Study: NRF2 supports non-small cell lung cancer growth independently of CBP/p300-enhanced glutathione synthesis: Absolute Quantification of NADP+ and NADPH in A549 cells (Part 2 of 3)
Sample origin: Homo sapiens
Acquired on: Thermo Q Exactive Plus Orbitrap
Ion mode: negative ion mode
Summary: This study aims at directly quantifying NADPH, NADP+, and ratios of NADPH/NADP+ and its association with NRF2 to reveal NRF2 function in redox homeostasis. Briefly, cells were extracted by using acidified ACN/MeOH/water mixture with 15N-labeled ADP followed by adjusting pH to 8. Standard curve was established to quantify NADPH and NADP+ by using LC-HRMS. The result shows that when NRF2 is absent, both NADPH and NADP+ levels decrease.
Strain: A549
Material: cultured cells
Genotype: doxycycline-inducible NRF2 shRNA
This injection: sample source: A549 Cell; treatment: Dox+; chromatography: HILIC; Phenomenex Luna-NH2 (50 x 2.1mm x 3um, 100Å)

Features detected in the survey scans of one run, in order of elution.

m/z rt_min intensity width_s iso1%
76.970 6.69 3.2e5 3 -
155.947 6.71 1.6e6 3 -
127.002 6.71 1.8e6 2 -
132.982 6.71 4.4e5 11 3
359.015 6.71 7.2e4 288 -
94.981 6.72 1.1e6 4 -
175.043 6.72 1.1e6 3 -
172.952 6.72 8.8e4 6 -
73.030 6.72 4.1e5 5 -
172.951 6.72 8.6e4 11 -
154.941 6.75 1.1e5 12 -
94.981 6.77 1.1e6 3 -
76.970 6.77 3.3e5 4 -
82.954 6.77 2.3e5 15 -
116.929 6.77 2.2e5 29 -
94.981 6.81 1.1e6 2 -
156.944 6.81 1.0e6 2 -
73.030 6.81 4.2e5 7 -
76.970 6.81 3.2e5 3 -
78.959 6.81 1.6e5 2 -
99.007 6.82 2.0e5 4 -
175.043 6.83 1.0e6 7 -
172.951 6.83 8.4e4 8 -
156.944 6.84 1.0e6 5 -
94.981 6.85 1.1e6 2 -
99.007 6.85 2.1e5 5 -
141.026 6.86 8.3e4 2 -
127.002 6.88 1.7e6 1 -
132.982 6.88 4.2e5 1 4
76.970 6.88 2.9e5 3 -
60.017 6.89 1.9e6 3 3
73.030 6.89 3.6e5 2 -
132.982 6.90 4.4e5 1 -
94.981 6.91 1.1e6 2 -
73.030 6.91 3.8e5 2 -
142.017 6.92 1.1e5 9 -
172.951 6.93 8.8e4 17 -
127.002 6.93 1.7e6 2 -
94.981 6.93 1.1e6 3 -
132.982 6.93 4.3e5 3 -
172.951 6.93 9.1e4 12 -
60.017 6.94 1.9e6 1 -
68.996 6.94 1.2e5 31 -
61.989 6.95 9.1e5 3 -
120.022 6.95 1.9e5 4 -
78.960 6.95 1.5e5 3 -
60.017 6.95 1.8e6 1 -
155.947 6.96 1.8e6 14 -
156.944 6.96 1.2e6 6 -
73.030 6.96 4.1e5 3 -
99.007 6.96 2.0e5 2 -
78.959 6.96 1.9e5 4 -
60.017 6.98 1.8e6 1 4
309.472 6.98 7.4e4 12 -
127.002 6.98 1.8e6 3 -
175.043 6.98 1.1e6 11 -
94.981 6.99 1.1e6 3 -
164.012 6.99 7.0e5 5 -
76.970 6.99 3.3e5 7 -
521.984 7.00 5.1e5 13 12
132.982 7.00 4.7e5 6 -
142.017 7.01 3.4e5 4 -
60.017 7.02 1.9e6 3 -
127.002 7.02 1.7e6 2 -
73.030 7.02 3.8e5 3 -
94.981 7.03 1.1e6 2 -
142.017 7.04 5.0e5 2 -
60.017 7.05 1.7e6 2 -
78.959 7.05 1.8e5 4 -
127.002 7.05 1.7e6 3 -
164.012 7.05 1.3e6 3 -
73.030 7.06 4.1e5 4 -
543.967 7.06 8.5e4 12 -
143.021 7.06 3.3e5 8 -
142.021 7.07 1.6e6 44 -
173.958 7.07 1.1e6 30 -
175.043 7.07 1.1e6 17 -
142.017 7.07 7.2e5 2 -
164.513 7.07 3.7e5 11 -
120.022 7.08 6.5e5 5 -
164.012 7.08 1.7e6 2 3
132.982 7.08 4.6e5 8 -
141.013 7.10 2.4e5 4 -
285.041 7.11 3.2e5 11 -
142.518 7.11 1.5e5 10 -
351.013 7.12 1.0e5 12 -
196.053 7.12 1.6e5 13 -
205.013 7.12 1.5e5 11 19
241.051 7.12 1.5e5 12 -
164.012 7.13 1.9e6 5 -
120.022 7.13 7.3e5 8 -
127.002 7.14 1.7e6 4 -
94.981 7.14 1.1e6 4 -
76.970 7.14 3.3e5 5 -
155.947 7.14 1.6e6 3 -
156.944 7.14 1.1e6 10 -
142.017 7.14 7.2e5 5 -
175.002 7.14 1.3e5 12 -
120.524 7.14 1.2e5 10 -
99.007 7.15 2.2e5 8 -
60.017 7.16 1.9e6 1 -
127.002 7.16 1.8e6 1 -
73.030 7.17 4.1e5 7 -
78.959 7.17 1.6e5 7 -
143.021 7.18 2.8e5 1 -
76.970 7.18 3.0e5 4 -
143.021 7.19 2.9e5 3 -
94.981 7.22 1.0e6 1 -
60.017 7.23 1.7e6 3 -
155.947 7.23 1.6e6 5 -
68.996 7.23 1.1e5 5 -
60.017 7.24 1.9e6 1 -
76.970 7.24 3.1e5 3 -
173.958 7.26 1.1e6 8 -
172.951 7.26 8.5e4 10 -
73.030 7.27 3.7e5 2 -
61.989 7.27 1.1e6 42 -
155.002 7.29 3.5e5 2 -
154.941 7.29 1.1e5 2 -
99.007 7.30 2.1e5 5 -
94.981 7.31 1.2e6 7 -
73.030 7.31 4.0e5 3 -
155.947 7.32 1.7e6 2 -
172.951 7.32 8.2e4 7 -
116.929 7.32 2.1e5 20 -
60.017 7.33 1.9e6 1 -
82.954 7.33 2.4e5 8 -
60.017 7.34 1.9e6 1 -
60.017 7.35 1.7e6 1 -
83.025 7.36 2.1e5 22 -
96.970 7.36 1.3e5 132 -
172.951 7.36 8.4e4 13 -
60.017 7.37 1.9e6 1 -
127.002 7.37 1.9e6 2 -
173.958 7.37 1.1e6 15 -
99.007 7.37 2.0e5 1 -
172.952 7.37 8.4e4 5 -
175.043 7.38 1.1e6 4 -
76.970 7.39 3.0e5 4 -
155.947 7.39 1.6e6 8 -
156.944 7.39 1.1e6 11 -
94.981 7.39 1.1e6 2 -
99.007 7.40 2.1e5 7 -
76.970 7.41 3.0e5 3 -
60.017 7.41 1.9e6 1 -
156.944 7.41 1.1e6 1 -
127.002 7.44 1.8e6 4 -
82.955 7.44 2.1e5 2 -
94.981 7.46 1.2e6 2 -
73.030 7.46 4.2e5 5 -
172.952 7.46 7.7e4 2 -
155.002 7.47 3.9e5 7 -
154.942 7.48 1.1e5 6 -
73.030 7.49 4.0e5 1 -
175.043 7.51 1.1e6 4 -
156.944 7.51 1.1e6 5 -
89.025 7.51 2.5e5 106 5
155.947 7.52 1.7e6 4 -
94.981 7.52 1.1e6 2 -
132.982 7.52 4.5e5 6 -
172.951 7.52 9.4e4 7 -
83.025 7.53 1.9e5 3 -
172.951 7.54 8.3e4 11 -
94.981 7.54 1.1e6 6 -
73.030 7.56 4.1e5 3 -
155.947 7.57 1.5e6 5 -
156.944 7.57 1.0e6 4 -
83.025 7.57 1.9e5 2 -
141.012 7.58 2.8e5 10 -
60.017 7.60 1.9e6 3 2
73.030 7.60 3.6e5 2 -
127.002 7.61 1.7e6 3 -
175.043 7.61 1.0e6 3 -
94.981 7.62 1.0e6 5 -
76.970 7.62 3.0e5 2 -
175.043 7.63 1.1e6 1 -
132.982 7.63 4.5e5 6 3
156.944 7.65 1.1e6 18 -
136.937 7.65 1.3e5 44 -
73.030 7.67 4.0e5 5 -
60.017 7.67 1.9e6 3 3
127.002 7.67 1.7e6 5 -
175.043 7.68 1.1e6 2 -
172.952 7.69 8.5e4 7 -
127.002 7.70 1.8e6 2 -
175.043 7.70 1.1e6 4 -
132.982 7.71 4.4e5 6 -
82.954 7.71 2.3e5 16 -
116.929 7.71 2.0e5 21 -
76.970 7.71 3.1e5 6 -
142.021 7.73 1.6e6 4 19
94.981 7.73 1.1e6 7 -
60.017 7.75 1.9e6 2 -
76.970 7.76 2.9e5 5 -
83.025 7.76 2.1e5 10 -
175.043 7.77 1.1e6 2 -
99.007 7.77 2.3e5 12 -
142.020 7.78 1.5e6 1 -
141.012 7.79 2.7e5 10 -
172.951 7.80 8.9e4 12 -
